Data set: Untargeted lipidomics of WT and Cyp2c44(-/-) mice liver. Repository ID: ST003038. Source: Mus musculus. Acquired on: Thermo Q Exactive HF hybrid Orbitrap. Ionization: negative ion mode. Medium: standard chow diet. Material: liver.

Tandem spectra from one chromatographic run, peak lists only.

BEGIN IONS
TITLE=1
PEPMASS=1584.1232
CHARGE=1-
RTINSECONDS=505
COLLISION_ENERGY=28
168.0424 6
224.0691 6
253.2176 55
255.2332 63
259.2438 6
279.2338 18
281.2144 4
281.2491 100
282.2500 5
303.2337 73
480.3081 7
716.5280 12
742.5417 60
743.5366 4
766.5409 63
776.5406 12
792.5634 14
802.5596 52
803.5598 5
826.5612 53
827.5560 5
852.5697 9
END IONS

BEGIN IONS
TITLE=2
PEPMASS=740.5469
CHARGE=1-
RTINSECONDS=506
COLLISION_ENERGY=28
78.9587 4
152.9963 8
241.2176 35
288.2932 100
289.2965 7
740.5476 36
END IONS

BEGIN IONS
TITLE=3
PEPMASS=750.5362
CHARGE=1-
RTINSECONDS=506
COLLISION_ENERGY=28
227.2021 83
255.2333 100
256.2371 6
267.2338 14
303.2341 20
690.5084 57
691.5166 7
END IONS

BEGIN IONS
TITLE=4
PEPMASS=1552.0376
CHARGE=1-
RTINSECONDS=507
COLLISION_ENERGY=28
140.0118 7
196.0377 6
229.1955 4
255.2336 36
281.2493 36
283.2431 21
327.2339 35
762.5091 92
763.5146 9
788.5245 100
789.5286 11
END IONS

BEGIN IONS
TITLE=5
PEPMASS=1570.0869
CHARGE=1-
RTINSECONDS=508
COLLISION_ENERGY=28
196.0377 6
255.2331 20
281.2491 47
282.2523 10
283.2432 20
327.2329 36
328.2368 8
478.2923 4
762.5085 37
763.5120 31
788.5247 100
789.5289 70
END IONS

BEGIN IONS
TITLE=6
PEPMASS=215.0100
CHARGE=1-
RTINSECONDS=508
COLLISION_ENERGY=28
59.0144 2
68.0149 1
73.0287 1
113.0613 1
120.9148 1
127.8337 1
171.1028 2
175.1669 1
197.1186 1
215.0103 100
END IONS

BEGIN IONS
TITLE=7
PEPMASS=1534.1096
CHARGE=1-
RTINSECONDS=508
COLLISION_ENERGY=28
168.0429 7
224.0666 6
253.2173 85
254.2218 26
255.2336 72
256.2369 19
279.2331 100
280.2368 23
299.8716 5
300.9608 23
303.0556 6
716.5185 42
717.5291 32
742.5378 35
743.5369 31
776.5416 23
777.5532 27
802.5595 21
803.5657 27
END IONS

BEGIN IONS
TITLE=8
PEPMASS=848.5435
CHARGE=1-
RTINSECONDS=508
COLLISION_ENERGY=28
78.9586 10
89.0243 8
152.9957 8
229.1962 5
266.7192 4
283.2670 66
284.2691 5
300.9622 33
327.2328 31
470.9123 4
526.2048 4
693.2612 4
848.5461 100
END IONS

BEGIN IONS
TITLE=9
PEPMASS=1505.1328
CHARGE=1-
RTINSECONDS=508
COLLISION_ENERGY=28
168.0435 28
255.2327 4
279.2338 12
687.5449 100
688.5498 10
742.5391 5
747.5677 31
802.5652 5
END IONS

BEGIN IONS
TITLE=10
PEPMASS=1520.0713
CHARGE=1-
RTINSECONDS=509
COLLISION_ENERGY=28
255.2332 38
283.2435 11
327.2336 18
762.5092 100
763.5123 9
END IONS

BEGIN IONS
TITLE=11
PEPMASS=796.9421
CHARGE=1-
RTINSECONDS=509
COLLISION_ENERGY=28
78.9587 30
96.9697 5
134.9858 5
152.9961 55
194.0226 4
255.2327 4
269.2487 59
270.2506 4
279.2333 75
280.2353 11
281.2499 12
283.2647 100
284.2680 16
300.9540 8
303.2333 24
304.2373 8
405.2408 7
419.2579 20
709.4808 8
END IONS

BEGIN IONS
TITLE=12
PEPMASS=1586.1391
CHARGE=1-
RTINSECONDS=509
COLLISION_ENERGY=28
212.7944 7
255.2328 18
279.2334 100
280.2368 26
281.2489 24
282.2536 6
742.5409 23
743.5446 14
768.5558 21
769.5588 18
802.5615 14
803.5661 15
828.5782 16
829.5796 18
END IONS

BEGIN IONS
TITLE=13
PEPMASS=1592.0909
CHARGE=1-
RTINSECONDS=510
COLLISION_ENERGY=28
152.9962 37
283.2650 94
284.2684 4
327.2332 7
419.2578 19
437.2683 11
747.4996 11
834.5300 100
835.5312 9
END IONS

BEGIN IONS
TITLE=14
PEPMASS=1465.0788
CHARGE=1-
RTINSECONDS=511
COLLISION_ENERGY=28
120.9244 5
127.9774 6
255.2331 76
256.2371 17
283.2430 27
300.9749 21
327.2331 39
328.2379 13
452.2759 11
662.8467 8
762.5076 91
763.5119 100
764.5181 9
838.5883 7
END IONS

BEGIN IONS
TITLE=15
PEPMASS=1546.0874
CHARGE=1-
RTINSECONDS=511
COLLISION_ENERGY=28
140.0119 9
196.0384 7
229.1970 5
255.2335 17
281.2492 61
282.2525 16
283.2435 23
284.2471 5
327.2338 34
328.2379 12
478.2938 5
762.5093 31
763.5121 29
788.5251 95
789.5283 100
790.5269 4
END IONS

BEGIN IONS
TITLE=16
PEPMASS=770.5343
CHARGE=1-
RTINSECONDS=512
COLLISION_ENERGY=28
168.0059 4
255.2326 5
279.1997 7
279.2332 100
280.2372 14
281.2476 10
283.2643 34
300.9530 13
306.2536 5
652.9322 5
770.5399 46
END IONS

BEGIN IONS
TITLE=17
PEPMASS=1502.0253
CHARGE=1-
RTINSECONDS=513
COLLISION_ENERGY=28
140.0123 11
196.0380 9
255.2333 100
256.2361 25
259.2425 7
281.2477 5
283.2424 17
300.9628 8
303.2338 66
304.2367 17
327.2333 24
328.2365 7
452.2787 8
738.5088 74
739.5134 56
762.5089 96
763.5125 82
764.5204 19
END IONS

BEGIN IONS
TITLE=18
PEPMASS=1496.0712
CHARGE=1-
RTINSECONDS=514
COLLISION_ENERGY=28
255.2334 42
259.2437 6
303.2337 58
452.2787 4
738.5093 100
739.5132 10
1496.0885 5
END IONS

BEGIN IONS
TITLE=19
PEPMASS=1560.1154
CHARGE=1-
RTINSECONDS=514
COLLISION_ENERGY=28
140.0117 5
196.0385 5
255.2336 45
256.2354 5
259.2433 6
269.2469 10
279.2332 83
280.2350 5
281.2487 39
300.9665 25
303.2332 53
327.2328 10
328.2367 6
329.2475 6
742.5383 46
762.5032 11
763.5132 23
764.5236 100
765.5211 11
776.5196 16
802.5609 42
803.5683 5
END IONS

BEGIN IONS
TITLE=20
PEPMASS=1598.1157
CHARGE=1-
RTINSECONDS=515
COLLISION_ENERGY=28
140.0122 5
255.2332 11
259.2431 5
281.2491 37
303.2338 50
329.2489 4
762.5103 8
763.5127 12
764.5244 100
765.5278 9
1598.1173 5
END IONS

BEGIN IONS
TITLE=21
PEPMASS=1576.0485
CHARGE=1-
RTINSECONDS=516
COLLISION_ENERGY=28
140.0121 7
152.9957 4
255.2337 9
256.2359 5
279.2333 100
280.2369 37
281.2489 48
282.2522 19
283.2641 11
303.2339 13
304.2373 10
738.5108 4
739.5121 12
740.5226 49
741.5264 55
742.5327 23
810.5359 11
END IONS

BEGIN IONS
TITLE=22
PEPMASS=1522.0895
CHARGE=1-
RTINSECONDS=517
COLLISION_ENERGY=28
253.2171 66
254.2193 12
255.2322 61
256.2371 7
279.2334 100
280.2395 9
281.2493 24
300.9437 10
300.9840 16
303.2326 19
457.6922 8
533.0775 8
577.9984 7
688.4919 40
689.4971 20
714.5062 31
715.5241 8
738.5050 19
739.5126 20
740.5208 29
764.5212 13
765.5274 14
END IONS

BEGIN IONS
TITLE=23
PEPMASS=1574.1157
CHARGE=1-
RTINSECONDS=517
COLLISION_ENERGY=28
279.2334 100
280.2367 5
281.2489 41
740.5248 87
741.5284 8
1574.1185 7
END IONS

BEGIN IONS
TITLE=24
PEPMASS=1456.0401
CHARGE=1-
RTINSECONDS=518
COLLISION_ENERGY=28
255.2332 20
279.2333 100
280.2368 5
281.2489 22
714.5087 41
715.5118 5
740.5244 48
741.5269 5
END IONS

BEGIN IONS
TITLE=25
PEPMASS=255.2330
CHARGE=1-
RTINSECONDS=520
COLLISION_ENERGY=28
117.0322 3
255.2331 100
END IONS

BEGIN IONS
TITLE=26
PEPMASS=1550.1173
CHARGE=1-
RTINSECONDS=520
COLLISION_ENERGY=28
140.0120 4
255.2334 22
279.2333 65
281.2490 23
305.2494 45
714.5098 9
740.5247 100
741.5267 9
1550.1162 6
END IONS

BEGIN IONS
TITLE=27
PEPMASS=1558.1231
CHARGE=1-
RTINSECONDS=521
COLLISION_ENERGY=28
303.2336 32
329.2493 33
436.2834 7
462.3000 6
748.5295 100
749.5323 10
1558.1201 5
END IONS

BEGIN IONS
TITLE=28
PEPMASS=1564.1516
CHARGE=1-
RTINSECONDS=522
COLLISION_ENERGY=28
255.2332 38
281.2489 100
282.2522 4
744.5561 47
745.5626 4
804.5770 45
805.5805 4
END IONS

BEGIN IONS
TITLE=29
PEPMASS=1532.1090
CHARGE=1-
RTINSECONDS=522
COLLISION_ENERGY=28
259.2433 6
303.2337 64
418.2719 4
436.2836 11
722.5136 100
723.5175 10
1532.1235 5
END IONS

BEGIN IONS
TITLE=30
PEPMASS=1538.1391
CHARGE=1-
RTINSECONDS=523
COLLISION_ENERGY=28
255.2332 100
281.2490 66
480.3105 4
718.5405 27
744.5563 30
778.5612 28
804.5779 28
END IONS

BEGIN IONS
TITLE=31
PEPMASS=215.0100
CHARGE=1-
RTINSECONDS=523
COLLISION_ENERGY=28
59.0141 1
61.9784 1
125.0980 2
151.9755 1
153.1290 1
171.1026 3
196.8498 1
197.1192 1
215.0103 100
END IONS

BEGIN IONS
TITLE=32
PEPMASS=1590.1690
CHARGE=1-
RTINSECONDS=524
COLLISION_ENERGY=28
168.0438 5
255.2332 39
279.2333 74
281.2490 100
283.2647 29
307.2649 9
480.3109 4
744.5559 42
770.5715 46
771.5757 4
804.5770 41
805.5825 4
830.5926 42
831.5959 4
END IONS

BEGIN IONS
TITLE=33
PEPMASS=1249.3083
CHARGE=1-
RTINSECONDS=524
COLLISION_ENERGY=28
91.0221 73
105.8962 18
149.0095 25
165.0412 100
223.0287 68
239.0596 33
300.9777 59
516.2167 22
END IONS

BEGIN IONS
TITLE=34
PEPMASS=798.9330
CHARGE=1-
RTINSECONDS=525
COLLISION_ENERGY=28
109.8509 22
161.0688 25
281.2487 25
294.1470 28
300.9556 100
449.4044 28
487.0012 28
500.1639 30
504.8590 25
END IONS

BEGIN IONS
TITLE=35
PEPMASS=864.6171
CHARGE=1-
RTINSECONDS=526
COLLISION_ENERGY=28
78.9586 32
94.1310 8
152.9964 33
217.2418 14
236.7905 7
241.0118 13
281.2475 19
282.2550 6
283.2376 10
283.2661 19
311.2964 25
312.3006 27
313.3020 10
327.2340 41
328.2376 9
494.3604 18
541.1453 8
777.5365 10
804.5930 100
805.5929 16
END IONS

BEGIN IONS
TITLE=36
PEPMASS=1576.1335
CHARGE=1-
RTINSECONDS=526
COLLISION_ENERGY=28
283.2679 35
327.2337 18
480.3102 4
790.5409 100
791.5443 9
1576.1350 4
END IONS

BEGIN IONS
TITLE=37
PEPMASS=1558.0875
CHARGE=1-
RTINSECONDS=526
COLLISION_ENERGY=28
140.0123 6
196.0384 6
259.2418 5
283.2661 80
300.9480 6
303.2336 44
327.2334 19
480.3099 8
766.5400 76
767.5417 7
790.5405 100
791.5423 10
END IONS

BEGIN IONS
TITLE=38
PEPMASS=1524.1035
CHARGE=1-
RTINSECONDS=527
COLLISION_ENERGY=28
140.0120 5
196.0381 5
283.2668 47
284.2702 5
300.9535 12
303.2328 13
304.2374 4
327.2338 25
480.3031 4
737.5306 5
766.5394 8
767.5374 5
790.5413 100
791.5505 18
792.5461 10
END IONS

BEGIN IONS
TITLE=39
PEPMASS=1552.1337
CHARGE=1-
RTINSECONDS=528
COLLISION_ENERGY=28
259.2434 5
283.2647 40
303.2337 54
766.5406 100
767.5435 9
1552.1348 5
END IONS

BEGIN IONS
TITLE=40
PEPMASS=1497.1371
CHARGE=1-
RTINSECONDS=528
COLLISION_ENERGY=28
140.0124 5
196.0384 5
259.2436 8
283.2647 58
303.2337 83
304.2374 5
480.3092 6
766.5405 100
767.5447 12
1497.1427 27
END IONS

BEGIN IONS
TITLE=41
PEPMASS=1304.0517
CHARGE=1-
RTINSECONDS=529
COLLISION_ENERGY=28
140.0115 5
259.2430 6
283.2646 50
303.2337 65
480.3088 5
766.5403 100
767.5369 12
END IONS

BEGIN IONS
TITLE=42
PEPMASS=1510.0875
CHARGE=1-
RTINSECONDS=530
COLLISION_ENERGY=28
140.0121 7
196.0385 7
259.2432 6
279.2334 76
281.2491 21
283.2646 77
303.2337 61
307.2650 6
480.3094 7
742.5406 74
743.5446 7
766.5406 100
767.5441 10
END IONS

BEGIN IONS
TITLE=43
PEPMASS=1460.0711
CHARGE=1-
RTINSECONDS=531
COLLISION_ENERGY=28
140.0119 6
196.0383 5
255.2331 38
279.2333 100
280.2370 5
281.2490 83
282.2524 5
283.2646 40
716.5242 72
717.5294 7
742.5403 90
743.5445 10
END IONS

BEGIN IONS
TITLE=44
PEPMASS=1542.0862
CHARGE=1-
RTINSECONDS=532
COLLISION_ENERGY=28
140.0122 5
196.0383 4
279.2333 100
280.2364 5
281.2484 5
283.2648 48
303.2335 10
305.2498 6
742.5404 78
743.5422 6
766.5403 13
767.5418 6
768.5516 8
774.5444 11
END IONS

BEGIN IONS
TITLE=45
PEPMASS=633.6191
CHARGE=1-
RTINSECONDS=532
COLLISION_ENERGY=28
70.4015 3
70.4065 1
633.6196 100
END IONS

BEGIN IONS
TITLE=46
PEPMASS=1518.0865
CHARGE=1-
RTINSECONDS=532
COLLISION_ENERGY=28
140.0118 9
196.0378 8
279.2334 100
280.2371 27
281.2485 15
282.2518 6
283.2665 48
284.2695 10
303.2336 22
305.2486 6
327.2339 13
331.2646 6
464.3144 10
480.3087 5
717.5269 7
742.5403 60
743.5446 33
744.5469 17
750.5460 24
766.5405 27
774.5471 67
775.5496 8
END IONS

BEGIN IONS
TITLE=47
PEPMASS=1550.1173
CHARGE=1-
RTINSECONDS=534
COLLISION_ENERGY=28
140.0114 10
196.0371 9
255.2325 8
259.2432 12
279.2335 12
281.2481 9
283.2654 32
297.2810 26
300.9763 16
303.2337 100
304.2364 7
305.2496 60
311.2952 7
329.2472 7
464.3137 13
750.5456 97
751.5448 9
768.5571 57
769.5543 8
780.5571 70
781.5601 9
818.5717 12
END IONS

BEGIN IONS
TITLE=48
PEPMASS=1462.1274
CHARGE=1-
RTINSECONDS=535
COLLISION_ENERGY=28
152.9968 9
255.2328 40
279.2327 100
281.2484 52
282.2515 11
283.2659 38
300.9555 30
508.3682 7
700.5297 22
742.5387 68
743.5552 11
812.8552 8
1206.7991 10
END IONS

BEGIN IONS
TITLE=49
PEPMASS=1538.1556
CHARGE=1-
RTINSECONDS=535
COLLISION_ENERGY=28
140.0124 6
196.0386 8
259.2432 11
279.2333 5
281.2489 8
283.2656 6
300.9601 5
303.2337 100
304.2371 30
305.2490 6
331.2649 6
446.3036 6
464.3154 18
465.3181 7
750.5453 98
751.5486 91
752.5550 12
794.5697 5
END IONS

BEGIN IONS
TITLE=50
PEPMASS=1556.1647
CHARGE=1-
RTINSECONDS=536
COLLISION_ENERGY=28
140.0121 6
279.2332 6
283.2646 56
284.2683 4
303.2339 5
305.2493 100
306.2523 5
331.2648 13
480.3086 4
742.5409 5
767.5446 6
768.5560 99
769.5583 12
794.5727 14
1556.1715 8
END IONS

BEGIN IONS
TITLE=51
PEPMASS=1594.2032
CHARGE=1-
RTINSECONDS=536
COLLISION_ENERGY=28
168.0433 7
224.0696 4
255.2332 91
256.2364 19
281.2491 100
282.2523 26
283.2647 81
284.2681 23
309.2814 5
508.3417 6
746.5718 35
747.5756 28
772.5872 35
773.5909 31
806.5928 31
807.5952 27
832.6091 29
833.6122 33
END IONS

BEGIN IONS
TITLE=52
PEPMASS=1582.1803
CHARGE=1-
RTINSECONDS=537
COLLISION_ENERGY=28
140.0123 6
196.0386 6
283.2650 51
303.2336 27
305.2499 15
311.2961 20
331.2651 60
768.5569 15
794.5718 100
795.5743 13
820.5890 10
1582.1787 10
END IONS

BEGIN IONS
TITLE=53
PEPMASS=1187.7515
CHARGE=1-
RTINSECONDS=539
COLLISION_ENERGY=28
152.9961 100
279.2333 62
281.2489 25
415.2263 6
433.2362 12
1187.7523 85
END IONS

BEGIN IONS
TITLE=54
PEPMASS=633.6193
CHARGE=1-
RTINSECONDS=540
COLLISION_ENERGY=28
68.9307 1
122.0401 1
123.1298 1
140.1802 1
140.8467 1
293.8592 1
300.9767 2
438.2024 1
633.6201 100
END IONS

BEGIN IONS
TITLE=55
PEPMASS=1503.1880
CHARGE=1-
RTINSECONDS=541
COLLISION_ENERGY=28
255.2333 10
281.2491 100
282.2523 4
283.2645 43
309.2807 11
744.5560 59
745.5588 6
1503.1899 25
END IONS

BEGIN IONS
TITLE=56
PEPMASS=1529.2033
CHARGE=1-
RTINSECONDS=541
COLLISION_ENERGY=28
140.0119 5
196.0382 5
255.2333 7
279.2334 24
281.2490 100
282.2524 4
283.2645 52
307.2650 36
309.2806 22
311.2964 10
744.5562 53
745.5598 5
770.5712 34
771.5739 4
1529.2041 39
END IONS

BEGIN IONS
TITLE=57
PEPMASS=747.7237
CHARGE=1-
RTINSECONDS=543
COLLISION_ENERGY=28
59.0141 60
78.9587 20
96.9701 3
168.0435 3
255.2329 13
281.2490 21
282.2527 30
283.2585 22
284.2662 13
285.2720 6
286.2729 3
300.9599 5
378.2414 5
379.2465 4
687.5416 4
689.6802 5
729.7021 3
747.7202 100
END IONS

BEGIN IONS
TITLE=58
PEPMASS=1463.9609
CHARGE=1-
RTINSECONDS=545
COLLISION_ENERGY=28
152.9960 41
277.2174 6
279.2332 100
280.2366 9
295.2284 20
415.2259 9
431.2190 4
433.2363 6
1463.9595 81
END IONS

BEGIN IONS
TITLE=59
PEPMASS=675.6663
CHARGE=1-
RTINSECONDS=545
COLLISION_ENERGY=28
75.0736 3
75.0791 1
168.9116 1
630.5850 1
675.6666 100
END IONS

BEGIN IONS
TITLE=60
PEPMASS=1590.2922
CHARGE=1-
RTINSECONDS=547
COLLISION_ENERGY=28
168.0434 51
757.6240 100
758.6273 88
759.6302 5
817.6459 31
818.6497 28
END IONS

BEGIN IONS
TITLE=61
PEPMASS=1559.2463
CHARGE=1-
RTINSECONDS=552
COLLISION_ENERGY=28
281.2488 8
283.2646 38
284.2682 10
309.2807 100
310.2840 30
311.2960 9
772.5859 37
773.5903 30
END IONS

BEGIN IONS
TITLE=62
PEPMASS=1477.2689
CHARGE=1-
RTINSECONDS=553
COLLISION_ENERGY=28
168.0433 35
771.6403 100
771.8034 4
772.6446 13
797.6531 6
831.6605 31
832.6580 4
END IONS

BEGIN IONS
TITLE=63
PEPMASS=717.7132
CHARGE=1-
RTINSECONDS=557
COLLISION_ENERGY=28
79.7455 3
79.7515 1
300.9762 1
717.7139 100
END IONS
